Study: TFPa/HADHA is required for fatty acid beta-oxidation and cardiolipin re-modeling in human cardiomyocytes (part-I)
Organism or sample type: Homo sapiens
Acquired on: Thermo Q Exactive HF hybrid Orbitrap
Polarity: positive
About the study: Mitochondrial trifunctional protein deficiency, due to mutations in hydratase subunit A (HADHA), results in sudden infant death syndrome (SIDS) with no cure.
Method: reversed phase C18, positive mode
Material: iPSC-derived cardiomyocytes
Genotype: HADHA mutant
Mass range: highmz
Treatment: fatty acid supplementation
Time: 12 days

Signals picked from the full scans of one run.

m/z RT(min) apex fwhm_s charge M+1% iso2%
1498.085 4.98 8.0e6 6 1 98 54
1593.166 4.99 1.9e7 8 1 52 -
1619.182 4.99 8.2e6 5 1 48 18
1472.067 4.99 3.0e6 4 1 88 75
1552.052 4.99 1.8e6 2 1 84 -
1533.105 4.99 1.6e6 3 1 64 23
1503.033 4.99 1.0e6 4 - - -
1543.327 4.99 9.3e5 4 - - -
1569.165 4.99 8.7e7 4 1 51 19
1524.102 4.99 2.3e7 5 1 94 49
1480.034 4.99 4.9e6 4 1 106 -
1528.053 4.99 1.5e6 5 1 147 71
1504.132 5.01 1.0e7 4 1 89 40
1460.067 5.01 1.4e6 4 1 90 41
1452.102 5.01 1.3e6 4 1 87 38
1559.124 5.01 1.1e6 4 1 76 -
1580.157 5.02 9.3e5 4 1 76 39
1478.118 5.03 2.8e6 5 1 91 39
1629.094 5.03 8.9e5 3 1 121 63
1673.158 5.03 8.9e5 3 1 109 59
1506.051 5.04 5.2e6 3 1 94 49
1486.089 5.04 1.6e6 3 1 80 -
1456.037 5.04 1.2e6 5 1 85 41
1578.062 5.04 1.1e6 8 1 122 -
1655.111 5.05 4.0e6 3 1 109 60
1554.054 5.05 2.3e6 6 1 113 -
1532.074 5.06 3.6e7 3 1 92 42
1574.135 5.06 6.2e6 6 1 104 -
1600.155 5.06 2.5e6 7 1 98 -
1548.127 5.09 8.4e5 3 - - -
1498.116 5.09 8.1e5 3 1 123 -
1550.144 5.10 6.0e7 4 1 99 48
1532.119 5.10 2.8e7 3 - - -
1569.166 5.10 2.6e7 3 1 53 17
1534.131 5.10 1.3e7 2 1 34 -
1512.137 5.10 6.3e6 4 1 98 -
1530.152 5.10 5.4e6 3 1 106 -
1514.066 5.10 5.0e6 3 1 116 -
1482.054 5.10 4.4e6 4 1 97 41
1501.110 5.10 3.5e6 3 1 53 -
1507.086 5.10 1.1e6 2 - - -
1572.083 5.10 1.1e6 6 - - -
1558.138 5.10 5.4e6 3 1 105 -
1580.081 5.10 2.7e6 6 1 84 55
1604.088 5.10 1.4e6 3 1 118 -
1464.038 5.10 1.1e6 3 1 112 46
1509.088 5.10 9.9e5 2 - - -
1538.141 5.10 9.4e5 2 - - -
1576.166 5.12 1.2e7 6 1 103 -
1598.131 5.12 1.9e6 4 1 95 -
1562.064 5.12 1.5e6 3 1 103 54
1561.150 5.12 1.2e6 3 - - -
1622.124 5.12 9.6e5 3 1 96 -
1628.103 5.13 2.8e6 4 1 97 72
1652.108 5.13 2.6e6 4 1 98 49
1209.783 5.13 2.1e6 4 1 74 26
1540.098 5.13 1.3e6 3 1 104 -
1530.052 5.13 9.9e5 3 - - -
1235.799 5.15 1.3e6 4 1 72 34
1607.139 5.15 1.3e6 3 1 66 30
1602.185 5.16 9.6e6 4 1 96 -
1595.182 5.16 5.6e6 5 1 51 17
1584.172 5.16 5.0e6 4 1 102 52
1556.074 5.16 2.6e6 4 1 93 -
1624.148 5.16 1.4e6 5 1 89 -
1566.122 5.16 1.0e6 3 - - -
1485.066 5.16 1.0e6 3 1 52 -
1620.195 5.16 4.9e6 3 1 100 50
1516.070 5.16 1.1e6 3 1 101 -
1588.075 5.16 9.1e5 5 1 96 61
1553.169 5.17 9.2e6 5 1 51 -
1560.174 5.17 7.7e6 3 1 99 -
1535.158 5.17 4.9e6 2 - - -
1527.147 5.17 3.4e6 5 1 62 -
1582.177 5.17 7.9e5 4 1 96 -
1536.174 5.18 9.0e6 3 1 83 44
1510.157 5.18 6.3e6 3 1 100 50
1514.160 5.18 1.7e6 4 1 86 -
1484.136 5.18 1.3e6 2 1 90 -
1628.201 5.20 1.3e6 5 1 104 65
1562.186 5.21 5.8e6 5 1 96 53
1587.189 5.21 1.3e6 7 - - -
1729.143 5.21 1.1e6 3 1 99 53
1499.192 5.22 4.1e6 3 1 84 41
1261.814 5.22 3.5e6 3 1 77 32
1654.217 5.22 1.7e6 3 1 98 48
1473.171 5.22 1.7e6 3 1 95 86
1513.174 5.22 1.6e6 6 - - -
1644.194 5.22 1.3e6 5 1 84 -
1804.168 5.22 1.3e6 3 1 114 66
1703.129 5.22 1.2e6 3 1 112 68
1683.174 5.22 9.8e5 3 1 102 55
1655.111 5.22 9.3e5 3 1 87 77
1681.127 5.22 7.8e5 3 1 99 -
1588.203 5.23 7.6e6 3 1 102 59
1778.153 5.23 1.8e6 3 1 108 54
1673.154 5.23 8.2e5 3 1 103 57
1604.198 5.24 2.0e7 3 1 98 52
1525.205 5.24 1.8e7 3 1 93 47
1462.204 5.24 1.7e7 3 1 90 42
1578.183 5.24 1.5e7 4 1 97 51
1515.184 5.24 1.4e7 3 1 100 43
1489.167 5.24 1.9e6 3 1 75 40
1503.172 5.24 1.7e6 4 1 76 -
1699.172 5.24 1.7e6 3 1 98 57
1670.211 5.24 1.5e6 3 1 101 55
1497.130 5.24 1.5e6 4 1 93 -
1556.185 5.24 1.3e6 6 1 62 -
1449.168 5.24 1.3e6 2 1 87 44
1523.192 5.24 1.1e6 3 1 85 -
1541.199 5.25 2.6e7 3 1 93 47
1613.099 5.25 1.1e7 3 1 93 50
1568.163 5.25 6.0e6 5 1 105 -
1639.116 5.25 3.2e6 3 1 99 55
1482.077 5.25 7.6e5 4 1 113 -
1455.126 5.26 3.0e7 3 1 95 44
1620.193 5.26 2.3e7 3 1 101 56
1594.178 5.26 2.0e7 3 1 103 51
1518.122 5.26 9.2e6 2 - - -
1490.058 5.26 3.4e6 3 1 97 -
1493.113 5.26 1.6e6 3 - - -
1563.074 5.26 1.1e6 3 - - -
1496.105 5.26 9.6e5 3 - - -
1466.060 5.26 2.4e6 3 1 85 -
1555.183 5.26 2.1e6 9 - - -
1558.108 5.26 9.4e5 3 1 103 -
1470.027 5.26 7.9e5 2 1 133 68
1534.121 5.27 4.9e7 3 1 97 49
1508.105 5.27 2.0e7 3 1 93 49
1448.049 5.28 1.4e8 3 1 89 44
1465.167 5.28 1.6e7 2 1 88 42
1528.167 5.28 5.1e6 3 1 92 54
1502.147 5.28 1.5e6 2 - - -
1481.154 5.28 1.1e6 4 1 78 -
1458.090 5.29 1.4e8 3 1 89 44
1544.162 5.29 6.9e7 3 1 96 50
1518.147 5.29 2.9e7 3 1 94 -
1478.158 5.29 3.5e6 3 1 112 41
1480.065 5.29 1.3e6 3 1 86 -
1564.093 5.31 1.3e7 3 1 96 48
1538.073 5.31 1.5e6 6 1 117 69
1493.070 5.31 1.4e6 3 - - -
1515.157 5.31 1.2e6 1 - - -
1468.132 5.31 4.7e8 3 1 90 42
1474.062 5.31 3.6e7 3 1 96 46
1574.133 5.31 1.2e7 3 1 104 56
1560.136 5.31 5.8e6 5 1 104 48
1467.915 5.31 3.4e6 3 - - -
1526.111 5.31 3.3e6 3 1 106 -
1504.158 5.31 2.4e6 4 1 90 30
1516.067 5.31 1.9e6 2 1 83 -
1680.139 5.31 1.6e6 3 1 102 63
1589.094 5.31 1.4e6 3 - - -
1549.117 5.31 1.0e6 3 - - -
1468.346 5.32 3.0e6 4 1 87 -
1468.410 5.32 1.2e6 3 - - -
1506.078 5.32 1.0e6 3 1 89 -
1484.105 5.33 1.1e8 4 1 96 46
1570.178 5.33 2.2e7 5 1 101 57
1590.108 5.33 1.3e7 4 1 88 45
1542.085 5.33 1.7e6 3 1 87 -
1599.135 5.33 1.7e6 3 - - -
1484.322 5.33 1.0e6 2 - - -
1500.078 5.34 3.4e7 3 1 94 46
1586.151 5.34 3.4e6 3 1 90 46
1615.114 5.34 2.8e6 3 1 91 65
1504.087 5.34 1.4e6 3 - - -
1494.147 5.35 1.9e8 3 1 92 44
1494.370 5.35 1.1e6 3 - - -
1596.193 5.36 9.5e6 3 1 95 56
1531.175 5.36 1.0e6 4 1 89 -
1533.096 5.36 8.6e5 2 - - -
1491.193 5.36 7.4e5 3 - - -
1510.121 5.36 1.3e8 3 1 94 46
1520.163 5.37 9.3e8 5 1 95 47
1600.148 5.37 1.3e7 4 1 95 53
1519.932 5.37 5.5e6 4 1 99 52
1625.156 5.37 2.9e6 3 1 84 52
1542.148 5.37 2.7e6 3 1 85 -
1935.927 5.37 1.3e6 2 - - -
1435.081 5.37 9.3e5 3 1 67 -
1895.425 5.37 8.5e5 2 - - -
1604.167 5.37 7.3e5 2 - - -
1521.869 5.39 1.0e6 3 - - -
1910.923 5.39 1.0e6 5 - - -
1461.105 5.40 3.7e6 5 1 61 34
1526.181 5.40 1.3e6 4 - - -
1520.802 5.40 8.0e5 3 - - -
1915.943 5.41 1.2e6 3 - - -
1550.131 5.41 4.9e7 3 1 94 49
1520.337 5.41 1.1e7 3 1 84 -
1520.391 5.41 7.3e6 4 1 93 47
1521.456 5.41 2.2e6 3 - - -
1520.524 5.41 1.5e6 4 - - -
1929.923 5.41 1.3e6 3 2 269 -
1915.431 5.41 1.1e6 2 1 86 -
1911.929 5.41 1.0e6 4 - - -
1477.103 5.41 9.8e5 4 - - -
1505.125 5.43 7.5e5 5 1 82 -
1546.178 5.44 2.0e8 3 1 95 48
